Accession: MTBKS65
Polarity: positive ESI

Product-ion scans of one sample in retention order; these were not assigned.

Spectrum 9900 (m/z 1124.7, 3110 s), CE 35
1106.6 250
1105.7 182
1096.7 38
1095.6 21
1067.6 14
1066.6 999
1065.6 743
1062.7 14
1061.7 12
1038.6 32
1037.7 26
995.6 67
994.6 57
899.6 11
898.8 11
864.5 19
863.4 20

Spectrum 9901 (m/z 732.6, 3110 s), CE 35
715.2 10
714.3 69
713.1 14
687.4 17
659.0 15
614.6 12
591.8 18
570.5 999
552.5 96
551.1 11
521.3 14
465.3 10
456.4 12
454.3 11
453.3 10
319.3 12

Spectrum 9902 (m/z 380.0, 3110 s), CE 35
311.9 999

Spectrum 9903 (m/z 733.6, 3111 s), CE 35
716.6 56
715.5 163
705.4 34
703.5 53
673.3 48
645.3 46
621.6 67
615.6 37
612.1 63
587.5 37
571.5 999
570.3 223
567.5 72
562.8 44
553.4 105
537.3 35
525.4 38
522.2 33
521.3 362
497.2 39
453.3 136
438.1 36

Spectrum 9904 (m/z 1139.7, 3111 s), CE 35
1122.7 10
1121.6 395
1111.7 25
1082.7 15
1081.6 999
1053.7 25
1010.6 41

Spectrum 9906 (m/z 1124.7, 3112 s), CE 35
1106.6 244
1105.6 154
1096.7 41
1095.6 30
1067.5 25
1066.6 999
1065.6 701
1062.8 17
1038.6 41
1037.6 13
995.6 69
994.6 47
949.7 16
899.6 12
898.7 16
864.4 16
863.4 22

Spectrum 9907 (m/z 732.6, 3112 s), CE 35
723.3 35
714.5 38
570.3 999
553.1 14
552.4 62
521.5 43
510.0 15
508.6 13
504.1 10
453.4 35
415.1 12
369.5 21
280.1 12

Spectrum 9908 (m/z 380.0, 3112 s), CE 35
311.9 999

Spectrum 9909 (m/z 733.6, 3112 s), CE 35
716.4 57
705.6 53
669.7 75
659.0 35
645.2 102
621.2 37
584.5 84
577.5 51
576.5 52
573.6 68
571.4 999
570.3 289
553.5 243
521.4 331
512.5 46
507.2 49
497.5 37
481.1 42
453.3 399
378.4 38
348.3 34
269.4 37

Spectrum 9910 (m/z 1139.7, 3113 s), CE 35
1121.6 357
1111.6 31
1082.7 19
1081.6 999
1053.7 30
1010.5 42

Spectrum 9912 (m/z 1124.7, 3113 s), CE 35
1106.6 226
1105.7 231
1096.7 33
1095.6 35
1067.5 11
1066.6 897
1065.7 999
1062.8 15
1061.7 12
1038.6 37
1037.6 27
995.6 69
994.6 81
949.6 13
899.5 12
898.6 18
864.6 19
863.5 28

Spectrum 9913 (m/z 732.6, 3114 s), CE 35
715.4 30
714.2 87
696.8 54
619.5 28
614.1 14
612.3 18
611.3 36
571.5 34
570.4 999
565.1 15
552.5 112
534.5 41
521.4 36
453.2 93
452.2 36
429.0 26
359.3 17
311.1 15
305.3 24
295.1 16
294.0 16
251.3 17

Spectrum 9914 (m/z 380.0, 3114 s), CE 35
311.9 999

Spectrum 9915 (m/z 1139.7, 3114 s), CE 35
1121.6 422
1111.6 30
1082.6 25
1081.6 999
1053.6 24
1010.5 35
914.5 14
879.6 11

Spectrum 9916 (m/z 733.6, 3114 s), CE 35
715.6 82
706.6 61
669.3 45
645.4 142
635.4 53
622.6 67
621.5 87
612.3 55
609.9 51
603.7 45
587.5 110
571.4 999
570.7 189
553.6 74
552.4 82
535.7 58
522.4 101
521.4 631
480.2 46
453.4 387
423.5 49
383.0 45

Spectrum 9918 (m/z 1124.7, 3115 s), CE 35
1106.6 249
1105.7 131
1096.7 48
1095.6 26
1067.7 17
1066.6 999
1065.6 584
1062.7 15
1038.6 51
1037.6 17
995.7 66
994.7 50
899.6 11
898.5 12
882.5 11
881.6 11
864.5 27
863.5 26

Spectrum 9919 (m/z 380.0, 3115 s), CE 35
311.9 999

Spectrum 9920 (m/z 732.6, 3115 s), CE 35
723.4 23
715.3 41
714.5 17
709.0 42
707.4 16
686.6 16
676.4 19
659.5 15
626.8 15
622.4 18
611.4 14
605.4 32
571.5 15
570.4 999
552.4 130
547.2 15
534.6 18
521.3 147
507.2 22
453.5 26
359.5 15
320.6 15

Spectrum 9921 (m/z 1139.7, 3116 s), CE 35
1121.6 360
1111.6 31
1082.6 15
1081.5 999
1053.7 26
1010.6 28
914.5 14
879.4 11

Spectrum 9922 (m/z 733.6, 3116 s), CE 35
716.5 60
715.6 108
676.2 61
673.7 112
645.3 144
635.6 53
621.3 58
583.3 55
571.5 999
570.6 330
553.4 76
552.6 101
547.5 43
535.4 120
525.6 48
522.4 47
521.3 697
519.6 55
463.0 42
454.5 69
453.3 450
378.1 40

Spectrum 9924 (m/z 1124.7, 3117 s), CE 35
1106.6 250
1105.7 118
1096.6 35
1095.6 22
1067.6 15
1066.6 999
1065.7 564
1062.8 13
1061.7 12
1038.7 42
1037.6 32
995.6 63
994.6 43
949.5 11
899.7 18
898.5 15
864.5 14
863.5 15

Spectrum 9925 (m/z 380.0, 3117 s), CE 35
312.5 10
311.9 999

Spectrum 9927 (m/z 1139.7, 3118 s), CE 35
1121.6 372
1111.7 26
1082.6 13
1081.6 999
1053.6 23
1010.6 38
914.4 10

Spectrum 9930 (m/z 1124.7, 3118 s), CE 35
1106.6 251
1105.7 77
1096.6 40
1095.7 14
1067.7 24
1066.6 999
1065.7 365
1062.7 15
1038.7 35
1037.9 18
995.6 71
994.5 30
949.2 11
899.7 13
898.6 13
864.6 19

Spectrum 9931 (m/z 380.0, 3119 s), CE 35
312.0 999

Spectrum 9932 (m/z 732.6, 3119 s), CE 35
714.6 113
707.3 78
675.8 47
620.6 25
619.2 44
611.3 25
597.1 31
592.9 37
570.4 999
552.5 46
551.4 34
537.8 29
535.4 39
521.4 76
520.6 29
506.6 27
466.4 41
453.2 92
437.4 27
393.1 26
269.1 41
260.3 36

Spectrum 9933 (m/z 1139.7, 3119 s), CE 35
1122.6 12
1121.6 373
1111.6 29
1082.5 18
1081.6 999
1053.6 28
1010.5 46
914.5 13

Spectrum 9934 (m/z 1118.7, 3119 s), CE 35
1101.1 188
1099.9 215
1091.8 999
1090.9 310
1008.5 527
990.4 123
964.3 188
962.5 388
960.5 218
942.8 151
895.7 85
879.6 77
877.6 106
859.7 97
848.9 151
835.5 91
795.3 155
782.4 151
723.9 165
722.7 189
668.3 76
654.6 95

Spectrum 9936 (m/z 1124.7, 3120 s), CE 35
1106.7 249
1105.7 234
1096.6 36
1095.6 31
1066.7 944
1065.6 999
1062.7 14
1061.8 15
1038.6 37
1037.7 31
995.6 73
994.6 79
949.6 11
948.6 16
899.7 19
898.7 18
881.5 10
864.6 17
863.5 32

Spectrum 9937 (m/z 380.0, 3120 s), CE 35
311.9 999
